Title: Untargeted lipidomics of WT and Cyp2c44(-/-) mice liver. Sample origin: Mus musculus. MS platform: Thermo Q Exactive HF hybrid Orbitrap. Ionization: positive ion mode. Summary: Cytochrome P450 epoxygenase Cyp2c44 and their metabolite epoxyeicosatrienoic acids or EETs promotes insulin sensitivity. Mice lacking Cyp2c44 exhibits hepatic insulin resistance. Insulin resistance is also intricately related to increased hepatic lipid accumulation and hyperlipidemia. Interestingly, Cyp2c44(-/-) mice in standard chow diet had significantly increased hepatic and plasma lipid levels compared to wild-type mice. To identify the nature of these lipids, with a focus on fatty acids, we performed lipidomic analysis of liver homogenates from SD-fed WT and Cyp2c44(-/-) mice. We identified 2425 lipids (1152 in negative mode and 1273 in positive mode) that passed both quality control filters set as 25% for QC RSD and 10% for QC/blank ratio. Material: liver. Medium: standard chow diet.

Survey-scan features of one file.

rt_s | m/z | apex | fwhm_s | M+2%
540 | 1534.175 | 1.8e6 | 5 | -
540 | 1366.094 | 1.6e6 | 4 | -
540 | 300.994 | 1.2e6 | 10 | -
540 | 202.919 | 1.1e6 | 5 | -
541 | 916.680 | 4.3e6 | 4 | 23
541 | 1505.199 | 4.0e6 | 3 | -
541 | 1492.129 | 3.9e6 | 3 | -
541 | 1531.214 | 3.9e6 | 4 | 47
541 | 852.646 | 3.7e6 | 5 | -
541 | 674.572 | 2.9e6 | 8 | -
541 | 1557.230 | 2.5e6 | 3 | -
541 | 363.289 | 1.5e6 | 4 | -
541 | 1501.941 | 1.5e6 | 4 | -
541 | 600.571 | 1.4e6 | 3 | -
541 | 822.638 | 8.3e6 | 4 | -
541 | 670.577 | 4.3e6 | 3 | -
541 | 1518.144 | 3.4e6 | 3 | 44
541 | 876.686 | 2.2e6 | 4 | -
541 | 976.760 | 1.4e6 | 8 | -
541 | 738.603 | 1.4e6 | 3 | -
541 | 1484.915 | 1.2e6 | 3 | -
542 | 644.562 | 8.4e6 | 5 | -
542 | 644.598 | 7.8e6 | 5 | 10
542 | 784.585 | 5.5e6 | 11 | -
542 | 548.539 | 4.7e6 | 4 | -
542 | 782.652 | 2.9e6 | 6 | -
542 | 555.477 | 2.6e6 | 7 | -
542 | 1046.788 | 2.1e6 | 9 | 38
542 | 764.641 | 2.0e6 | 5 | -
542 | 669.546 | 1.7e6 | 3 | -
542 | 574.555 | 1.5e6 | 3 | -
542 | 950.744 | 1.4e6 | 9 | -
542 | 537.466 | 1.0e6 | 6 | -
542 | 968.753 | 9.9e5 | 12 | -
542 | 900.732 | 9.8e5 | 9 | -
542 | 1180.872 | 9.5e5 | 6 | -
543 | 605.584 | 7.0e6 | 4 | -
543 | 756.635 | 5.2e6 | 5 | 12
543 | 734.739 | 2.9e6 | 4 | -
543 | 854.662 | 2.5e6 | 8 | -
543 | 792.555 | 2.0e6 | 9 | -
543 | 671.559 | 1.9e6 | 3 | -
543 | 926.746 | 1.6e6 | 9 | -
543 | 589.519 | 1.6e6 | 5 | -
543 | 1442.398 | 1.4e6 | 3 | -
543 | 299.258 | 1.3e6 | 6 | -
543 | 325.273 | 1.3e6 | 3 | -
543 | 832.661 | 1.2e6 | 3 | -
543 | 563.502 | 1.1e6 | 3 | -
543 | 918.740 | 1.0e6 | 9 | -
543 | 764.750 | 9.7e5 | 4 | -
544 | 696.578 | 6.4e6 | 5 | 16
544 | 1130.294 | 3.9e6 | 4 | 106
544 | 746.606 | 3.2e6 | 8 | -
544 | 794.644 | 2.7e6 | 6 | -
544 | 808.665 | 2.5e6 | 8 | -
544 | 722.593 | 2.5e6 | 5 | -
544 | 944.756 | 1.9e6 | 6 | -
544 | 984.751 | 1.3e6 | 8 | -
544 | 572.525 | 1.1e6 | 3 | -
544 | 380.256 | 1.0e6 | 5 | -
545 | 447.346 | 6.0e6 | 11 | -
545 | 734.570 | 2.8e6 | 8 | -
545 | 200.164 | 1.8e6 | 4 | -
545 | 200.170 | 1.3e6 | 4 | -
545 | 736.611 | 9.8e5 | 4 | -
545 | 584.503 | 9.8e5 | 5 | -
545 | 740.522 | 9.0e5 | 9 | -
545 | 834.601 | 3.7e6 | 10 | -
545 | 1098.942 | 3.0e6 | 3 | -
545 | 763.662 | 2.4e6 | 3 | -
545 | 834.679 | 2.3e6 | 6 | -
545 | 710.595 | 1.8e6 | 6 | -
545 | 1071.328 | 1.6e6 | 4 | -
545 | 652.551 | 1.1e6 | 4 | -
546 | 848.618 | 3.6e6 | 3 | 26
546 | 807.573 | 3.4e6 | 11 | -
546 | 1043.781 | 2.8e6 | 4 | -
546 | 672.593 | 2.5e6 | 4 | -
546 | 694.707 | 2.4e6 | 4 | -
546 | 738.590 | 2.0e6 | 3 | -
546 | 808.619 | 1.6e6 | 6 | -
546 | 809.588 | 1.3e6 | 9 | -
546 | 584.560 | 1.0e6 | 3 | -
547 | 646.578 | 9.1e6 | 3 | -
547 | 632.599 | 8.2e6 | 4 | 36
547 | 744.627 | 4.7e6 | 4 | -
547 | 764.523 | 4.1e6 | 7 | -
547 | 803.669 | 3.4e6 | 5 | -
547 | 568.565 | 3.1e6 | 4 | -
547 | 972.736 | 3.1e6 | 3 | -
547 | 676.588 | 3.0e6 | 4 | -
547 | 920.756 | 2.9e6 | 7 | -
547 | 724.611 | 2.0e6 | 7 | -
547 | 1203.026 | 1.9e6 | 4 | -
547 | 796.668 | 1.9e6 | 3 | -
547 | 978.773 | 1.8e6 | 9 | -
547 | 740.619 | 1.6e6 | 11 | -
547 | 864.695 | 1.5e6 | 4 | -
547 | 960.763 | 1.5e6 | 9 | -
